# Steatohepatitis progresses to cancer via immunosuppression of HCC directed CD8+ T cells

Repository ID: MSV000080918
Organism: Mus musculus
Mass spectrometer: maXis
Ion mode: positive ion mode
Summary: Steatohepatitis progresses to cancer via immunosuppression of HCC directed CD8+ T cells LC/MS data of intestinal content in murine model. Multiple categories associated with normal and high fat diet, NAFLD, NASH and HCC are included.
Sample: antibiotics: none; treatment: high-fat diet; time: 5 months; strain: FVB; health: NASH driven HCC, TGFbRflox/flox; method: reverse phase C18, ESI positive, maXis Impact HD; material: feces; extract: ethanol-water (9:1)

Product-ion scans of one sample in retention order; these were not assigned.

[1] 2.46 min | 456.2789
86.1009:449
116.0721:281
129.1012:388
229.1544:1000
320.1979:441
357.2147:361
439.1836:380
453.2580:342
454.2433:411
456.2775:890

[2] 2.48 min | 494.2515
86.0978:375
121.0830:216
129.1030:136
178.0886:198
183.1472:136
214.1061:301
227.1818:141
279.1336:175
379.1807:189
494.2531:1000

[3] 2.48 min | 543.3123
185.1319:250
200.1403:1000
201.1259:326
203.1007:525
215.1387:352
228.1339:513
229.1532:636
341.2216:275
540.2874:432
543.3150:462

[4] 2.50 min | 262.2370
81.0704:112
86.1025:112
116.0717:116
120.0791:85
141.1308:70
158.1167:102
160.0184:70
183.0455:68
189.1012:66
262.2367:1000

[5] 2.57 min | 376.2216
86.0977:740
116.0699:286
120.0825:1000
215.1414:344
233.1666:316
243.1333:684
244.1320:660
261.1575:667
356.2192:290
376.2184:955

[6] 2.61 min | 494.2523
86.0988:268
138.0911:260
197.1222:244
215.1418:321
227.1042:471
247.1370:244
427.2303:272
492.2102:260
492.2656:378
494.2458:1000

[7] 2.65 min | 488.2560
86.0984:495
116.0724:584
136.0757:607
374.2099:421
375.2137:285
485.2527:290
485.3170:406
485.7693:313
486.2286:285
488.2536:1000

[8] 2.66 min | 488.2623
86.0997:1000
110.0722:493
171.1189:486
195.1130:550
212.1451:564
215.1192:614
229.1566:679
263.1404:493
372.2057:493
488.2608:771

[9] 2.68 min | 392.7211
86.0981:485
116.0705:1000
130.0666:659
131.0860:508
135.0855:440
227.1006:750
232.0796:447
390.2187:455
391.1386:553
391.2119:682

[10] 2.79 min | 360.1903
86.0987:518
116.0720:1000
183.0909:799
213.1214:774
215.1226:548
243.1166:734
273.1217:764
297.1748:412
358.1777:442
358.2180:427

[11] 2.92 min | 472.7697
86.0976:852
183.1090:320
214.1568:342
229.1545:658
231.1699:378
243.1307:365
352.1937:441
428.2623:797
470.2910:437
472.7759:1000

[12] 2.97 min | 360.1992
86.0978:803
120.0786:354
187.1246:384
199.1429:556
215.1223:369
227.1719:510
229.1571:626
358.1596:444
358.2717:495
360.1948:1000

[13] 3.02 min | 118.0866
96.5170:71
105.5157:64
118.0884:1000

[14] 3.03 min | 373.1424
150.0926:492
166.0865:599
168.1035:900
229.1557:371
235.1346:289
263.1398:289
291.1703:666
292.1771:340
293.1848:1000
302.1591:286

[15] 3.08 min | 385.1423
86.0985:42
124.0760:119
126.0578:42
180.1016:792
181.1057:92
245.1294:62
273.1207:49
303.1701:1000
304.1736:149
383.1335:37

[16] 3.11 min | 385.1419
116.0690:365
120.0822:147
124.0785:100
126.0581:141
180.1021:1000
181.1066:117
245.1270:228
273.1217:203
303.1698:832
383.2184:101

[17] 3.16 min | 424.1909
116.0705:90
124.0776:115
180.1024:846
181.1037:100
303.1686:1000
304.1734:172
310.1782:62
377.1224:79
405.2676:81
424.1879:145

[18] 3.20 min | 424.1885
86.0989:51
124.0732:84
136.0764:74
180.1012:1000
303.1697:553
304.1746:82
377.1343:72
410.2725:57
422.1785:55
424.1847:175

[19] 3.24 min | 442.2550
86.0979:149
116.0715:261
200.1265:338
215.1379:512
228.1208:548
229.1329:81
327.1918:1000
328.1958:224
439.2917:77
442.2527:143

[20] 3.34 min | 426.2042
138.0936:67
180.1022:1000
181.1048:42
305.1863:292
306.1807:72
314.2105:49
388.2429:60
389.2757:57
424.1839:159
426.2072:62

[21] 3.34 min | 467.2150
116.0718:140
208.0607:85
367.1864:58
378.0917:59
406.1253:108
464.2390:239
464.2930:54
465.1999:70
465.2462:256
467.2204:1000

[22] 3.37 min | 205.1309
97.0146:56
107.0485:46
151.0860:68
178.1214:316
185.0422:36
194.0423:51
196.1292:105
202.0934:48
202.1267:46
205.1282:1000

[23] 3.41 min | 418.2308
86.0999:140
143.1137:122
223.1059:95
224.1271:95
227.1166:163
235.1052:93
321.1760:199
398.1664:146
403.2431:92
418.2317:1000

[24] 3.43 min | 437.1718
183.1477:94
211.1474:99
326.2055:202
349.0694:159
351.2291:89
378.0964:522
379.0952:166
420.1418:427
435.2338:112
437.1722:1000

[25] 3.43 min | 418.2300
86.0988:71
120.0818:87
159.0898:75
229.1530:82
321.1764:123
371.2597:87
398.1713:139
403.2448:78
416.2811:100
418.2321:1000

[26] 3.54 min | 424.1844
146.0258:278
208.1289:187
237.1507:174
371.2565:187
387.2509:221
389.2723:211
405.2662:264
422.1754:204
422.2713:411
424.1803:1000

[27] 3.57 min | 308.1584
81.0696:99
132.0975:83
138.1016:77
147.1158:97
168.1373:508
193.0963:104
196.1314:1000
225.0380:86
262.1570:377
291.1998:99

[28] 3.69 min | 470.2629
110.0728:97
156.0779:115
180.1044:116
285.1605:213
344.1698:435
345.1797:695
433.2649:133
468.2528:337
468.3049:246
470.2638:1000

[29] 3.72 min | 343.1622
97.0972:197
151.0759:158
182.1110:197
202.0881:243
202.1223:239
207.1788:158
230.1172:321
231.1220:255
341.1403:297
343.1613:1000

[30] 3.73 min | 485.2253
156.0811:666
168.0654:842
243.0772:541
295.2338:575
345.1361:1000
359.1558:733
385.2316:608
403.2455:675
447.2648:550
485.2236:675
